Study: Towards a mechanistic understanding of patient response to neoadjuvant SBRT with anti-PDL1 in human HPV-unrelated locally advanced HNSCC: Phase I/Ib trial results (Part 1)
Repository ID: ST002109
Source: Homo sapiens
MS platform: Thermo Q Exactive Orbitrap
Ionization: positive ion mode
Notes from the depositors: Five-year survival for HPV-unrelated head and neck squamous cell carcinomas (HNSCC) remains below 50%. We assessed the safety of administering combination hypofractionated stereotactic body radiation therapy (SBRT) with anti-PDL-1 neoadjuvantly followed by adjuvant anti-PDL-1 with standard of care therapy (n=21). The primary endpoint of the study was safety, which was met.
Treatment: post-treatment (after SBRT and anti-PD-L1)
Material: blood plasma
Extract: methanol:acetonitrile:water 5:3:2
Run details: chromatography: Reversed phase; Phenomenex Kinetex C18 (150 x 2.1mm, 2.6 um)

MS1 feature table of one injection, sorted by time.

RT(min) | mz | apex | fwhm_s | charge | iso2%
0.39 | 214.988 | 2.6e4 | 14 | - | -
0.39 | 193.989 | 2.6e4 | 7 | - | -
0.39 | 333.118 | 2.5e4 | 4 | - | -
0.39 | 141.102 | 2.4e4 | 6 | - | -
0.40 | 156.077 | 2.7e4 | 10 | - | -
0.40 | 143.082 | 2.4e4 | 5 | - | -
0.40 | 144.048 | 2.2e4 | 2 | - | -
0.41 | 357.066 | 2.6e4 | 6 | - | -
0.42 | 129.979 | 2.4e4 | 5 | - | -
0.43 | 762.178 | 2.8e4 | 4 | - | -
0.43 | 169.997 | 2.7e4 | 2 | - | -
0.43 | 227.022 | 2.4e4 | 4 | - | -
0.43 | 145.086 | 2.3e4 | 5 | - | -
0.44 | 253.216 | 2.7e4 | 3 | - | -
0.45 | 247.096 | 3.1e4 | 5 | - | -
0.45 | 192.062 | 2.7e4 | 3 | - | -
0.45 | 168.055 | 2.6e4 | 22 | - | -
0.45 | 118.065 | 2.5e4 | 5 | - | -
0.45 | 226.012 | 2.3e4 | 5 | - | -
0.45 | 100.113 | 2.8e4 | 17 | - | -
0.45 | 301.141 | 2.7e4 | 7 | - | -
0.45 | 632.190 | 2.6e4 | 4 | - | -
0.45 | 117.935 | 2.1e4 | 5 | - | -
0.46 | 100.012 | 3.1e4 | 9 | - | -
0.46 | 158.986 | 2.9e4 | 4 | - | -
0.46 | 88.113 | 2.9e4 | 2 | - | -
0.46 | 374.097 | 2.9e4 | 6 | - | -
0.46 | 117.960 | 2.5e4 | 4 | - | -
0.46 | 183.065 | 2.5e4 | 5 | - | -
0.46 | 150.055 | 2.2e4 | 3 | - | -
0.47 | 131.534 | 3.2e4 | 3 | - | -
0.47 | 103.087 | 2.9e4 | 5 | - | -
0.47 | 85.040 | 2.7e4 | 6 | - | -
0.47 | 145.041 | 2.5e4 | 11 | - | -
0.47 | 90.977 | 3.3e4 | 4 | - | -
0.47 | 126.956 | 2.7e4 | 3 | - | -
0.48 | 100.510 | 3.3e4 | 12 | - | -
0.48 | 138.986 | 2.5e4 | 4 | - | -
0.51 | 447.099 | 2.8e4 | 4 | - | -
0.52 | 159.065 | 2.2e4 | 2 | - | -
0.53 | 129.055 | 1.5e5 | 7 | - | -
0.53 | 139.963 | 3.8e4 | 6 | - | -
0.53 | 269.247 | 2.7e4 | 6 | - | -
0.53 | 201.076 | 2.6e4 | 6 | - | -
0.54 | 83.038 | 1.4e5 | 1 | - | -
0.55 | 102.022 | 3.5e5 | 1 | - | -
0.55 | 216.018 | 3.1e5 | 3 | - | -
0.55 | 283.993 | 2.7e5 | 2 | - | -
0.55 | 276.954 | 2.4e5 | 3 | - | -
0.55 | 372.924 | 2.1e5 | 2 | - | -
0.55 | 258.944 | 2.1e5 | 3 | - | -
0.55 | 458.855 | 2.0e5 | 2 | - | -
0.55 | 328.898 | 1.8e5 | 2 | - | -
0.55 | 413.950 | 1.8e5 | 2 | - | -
0.55 | 260.977 | 1.7e5 | 2 | - | -
0.55 | 340.997 | 1.7e5 | 1 | - | -
0.55 | 317.981 | 1.7e5 | 2 | - | -
0.55 | 325.019 | 1.7e5 | 2 | - | -
0.55 | 174.991 | 1.6e5 | 3 | - | -
0.55 | 193.002 | 1.5e5 | 2 | - | -
0.55 | 299.004 | 1.4e5 | 2 | - | -
0.55 | 245.915 | 1.3e5 | 2 | - | -
0.55 | 429.928 | 1.2e5 | 1 | - | -
0.55 | 502.882 | 1.1e5 | 1 | - | -
0.55 | 177.007 | 1.1e5 | 2 | - | -
0.55 | 84.011 | 1.1e5 | 3 | - | -
0.55 | 263.926 | 9.4e4 | 2 | - | -
0.55 | 133.968 | 6.9e4 | 2 | - | -
0.56 | 97.029 | 2.0e5 | 5 | - | -
0.56 | 115.029 | 1.5e5 | 3 | - | -
0.56 | 108.537 | 1.5e5 | 3 | - | -
0.56 | 247.948 | 1.1e5 | 2 | - | -
0.56 | 387.934 | 9.2e4 | 1 | - | -
0.56 | 187.056 | 8.9e4 | 2 | - | -
0.56 | 275.988 | 8.5e4 | 2 | - | -
0.56 | 390.934 | 8.0e4 | 1 | - | -
0.56 | 159.014 | 7.4e4 | 2 | - | -
0.56 | 286.026 | 1.9e5 | 2 | - | -
0.56 | 186.019 | 1.6e5 | 3 | - | -
0.56 | 159.017 | 1.4e5 | 2 | - | -
0.56 | 177.024 | 1.0e5 | 3 | - | -
0.56 | 156.984 | 9.6e4 | 2 | - | -
0.56 | 210.072 | 9.2e4 | 2 | - | -
0.56 | 242.967 | 8.5e4 | 2 | - | -
0.56 | 170.041 | 7.9e4 | 2 | - | -
0.56 | 177.051 | 7.5e4 | 2 | - | -
0.57 | 165.051 | 3.1e5 | 2 | - | -
0.57 | 95.546 | 3.0e5 | 3 | - | -
0.57 | 114.559 | 2.9e5 | 3 | - | -
0.57 | 241.964 | 2.9e5 | 2 | - | -
0.57 | 126.537 | 2.0e5 | 3 | - | -
0.57 | 310.953 | 1.9e5 | 2 | - | -
0.57 | 346.908 | 1.8e5 | 2 | - | -
0.57 | 142.035 | 1.7e5 | 3 | - | -
0.57 | 156.014 | 1.6e5 | 3 | - | -
0.57 | 182.033 | 1.5e5 | 2 | - | -
0.57 | 353.947 | 1.5e5 | 2 | - | -
0.57 | 195.062 | 1.5e5 | 3 | - | -
0.57 | 147.516 | 1.4e5 | 2 | - | -
0.57 | 291.976 | 1.4e5 | 1 | - | -
0.57 | 71.530 | 1.4e5 | 3 | - | -
0.57 | 68.983 | 1.3e5 | 2 | - | -
0.57 | 149.016 | 1.2e5 | 2 | - | -
0.57 | 218.984 | 1.0e5 | 2 | - | -
0.57 | 169.529 | 9.8e4 | 1 | - | -
0.57 | 197.041 | 9.5e4 | 2 | - | -
0.57 | 410.951 | 8.9e4 | 2 | - | -
0.57 | 155.013 | 8.3e4 | 2 | - | -
0.57 | 286.942 | 8.2e4 | 2 | - | -
0.57 | 92.043 | 7.8e4 | 2 | - | -
0.57 | 103.521 | 7.6e4 | 2 | - | -
0.57 | 126.983 | 7.0e4 | 2 | - | -
0.57 | 186.007 | 5.2e4 | 1 | - | -
0.57 | 181.029 | 2.8e5 | 3 | - | -
0.57 | 70.515 | 2.6e5 | 3 | - | -
0.57 | 105.004 | 2.5e5 | 3 | - | -
0.57 | 142.052 | 2.4e5 | 3 | - | -
0.57 | 198.940 | 2.3e5 | 2 | - | -
0.57 | 140.002 | 2.3e5 | 3 | - | -
0.57 | 396.885 | 2.2e5 | 2 | - | -
0.57 | 72.029 | 1.9e5 | 3 | - | -
0.57 | 91.525 | 1.8e5 | 3 | - | -
0.57 | 80.035 | 1.8e5 | 3 | - | -
0.57 | 326.931 | 1.8e5 | 2 | - | -
0.57 | 238.000 | 1.7e5 | 2 | - | -
0.57 | 362.886 | 1.7e5 | 2 | - | -
0.57 | 158.012 | 1.6e5 | 3 | - | -
0.57 | 86.993 | 1.6e5 | 3 | - | -
0.57 | 168.010 | 1.6e5 | 3 | - | -
0.57 | 437.912 | 1.5e5 | 1 | - | -
0.57 | 97.534 | 1.4e5 | 3 | - | -
0.57 | 84.038 | 1.3e5 | 2 | - | -
0.57 | 214.984 | 1.3e5 | 2 | - | -
0.57 | 170.012 | 1.3e5 | 3 | - | -
0.57 | 211.039 | 1.2e5 | 3 | - | -
0.57 | 196.973 | 1.2e5 | 2 | - | -
0.57 | 92.542 | 1.2e5 | 3 | - | -
0.57 | 188.023 | 1.0e5 | 3 | - | -
0.57 | 104.532 | 9.8e4 | 2 | - | -
0.57 | 106.024 | 9.7e4 | 2 | - | -
0.57 | 157.005 | 9.5e4 | 2 | - | -
0.57 | 218.948 | 8.5e4 | 2 | - | -
0.57 | 174.025 | 8.1e4 | 2 | - | -
0.57 | 499.882 | 7.5e4 | 2 | - | -
0.57 | 163.003 | 7.4e4 | 3 | - | -
0.57 | 426.928 | 7.4e4 | 2 | - | -
0.57 | 65.012 | 6.7e4 | 2 | - | -
0.58 | 464.873 | 3.3e5 | 2 | - | -
0.58 | 83.518 | 3.1e5 | 2 | - | -
0.58 | 113.036 | 3.0e5 | 3 | - | -
0.58 | 532.860 | 2.8e5 | 2 | - | -
0.58 | 480.850 | 2.4e5 | 2 | - | -
0.58 | 81.015 | 2.4e5 | 3 | - | -
0.58 | 300.915 | 2.3e5 | 2 | - | -
0.58 | 93.016 | 2.1e5 | 3 | - | -
0.58 | 412.862 | 2.1e5 | 1 | - | -
0.58 | 82.020 | 1.9e5 | 2 | - | -
0.58 | 318.937 | 1.8e5 | 1 | - | -
0.58 | 88.526 | 1.8e5 | 2 | - | -
0.58 | 72.010 | 1.7e5 | 2 | - | -
0.58 | 109.042 | 1.7e5 | 2 | - | -
0.58 | 67.511 | 1.6e5 | 2 | - | -
0.58 | 344.875 | 1.5e5 | 3 | - | -
0.58 | 259.937 | 1.5e5 | 1 | - | -
0.58 | 213.018 | 1.4e5 | 3 | - | -
0.58 | 157.028 | 1.2e5 | 3 | - | -
0.58 | 394.918 | 1.2e5 | 1 | - | -
0.58 | 79.517 | 1.1e5 | 2 | - | -
0.58 | 113.529 | 1.0e5 | 4 | - | -
0.58 | 80.989 | 9.9e4 | 2 | - | -
0.58 | 190.002 | 9.8e4 | 3 | - | -
0.58 | 90.020 | 8.0e4 | 3 | - | -
0.58 | 330.931 | 7.5e4 | 3 | - | -
0.58 | 177.518 | 7.3e4 | 2 | - | -
0.58 | 548.837 | 3.0e5 | 1 | - | -
0.58 | 264.960 | 3.0e5 | 2 | - | -
0.58 | 332.948 | 2.9e5 | 2 | - | -
0.58 | 180.044 | 2.2e5 | 2 | - | -
0.58 | 101.528 | 2.0e5 | 4 | - | -
0.58 | 111.537 | 1.4e5 | 2 | - | -
0.58 | 106.029 | 9.7e4 | 3 | - | -
0.59 | 826.803 | 3.2e5 | 1 | - | -
0.59 | 606.864 | 2.9e5 | 2 | - | -
0.59 | 674.851 | 2.8e5 | 2 | - | -
0.59 | 662.852 | 2.7e5 | 1 | - | -
0.59 | 400.935 | 1.9e5 | 2 | - | -
0.59 | 468.923 | 1.8e5 | 1 | - | -
0.59 | 878.812 | 1.6e5 | 2 | - | -
0.59 | 177.996 | 1.4e5 | 2 | - | -
0.59 | 224.927 | 1.1e5 | 2 | - | -
0.60 | 304.895 | 3.1e5 | 3 | - | -
0.60 | 261.961 | 2.9e5 | 2 | - | -
0.60 | 816.843 | 2.9e5 | 2 | - | -
0.60 | 798.826 | 2.5e5 | 2 | - | -
0.60 | 810.825 | 2.4e5 | 1 | - | -
0.60 | 742.838 | 2.4e5 | 1 | - | -
0.60 | 440.870 | 2.3e5 | 2 | - | -
0.60 | 952.818 | 1.8e5 | 1 | - | -
0.60 | 292.914 | 1.6e5 | 2 | - | -
0.60 | 635.147 | 1.1e5 | 5 | - | -
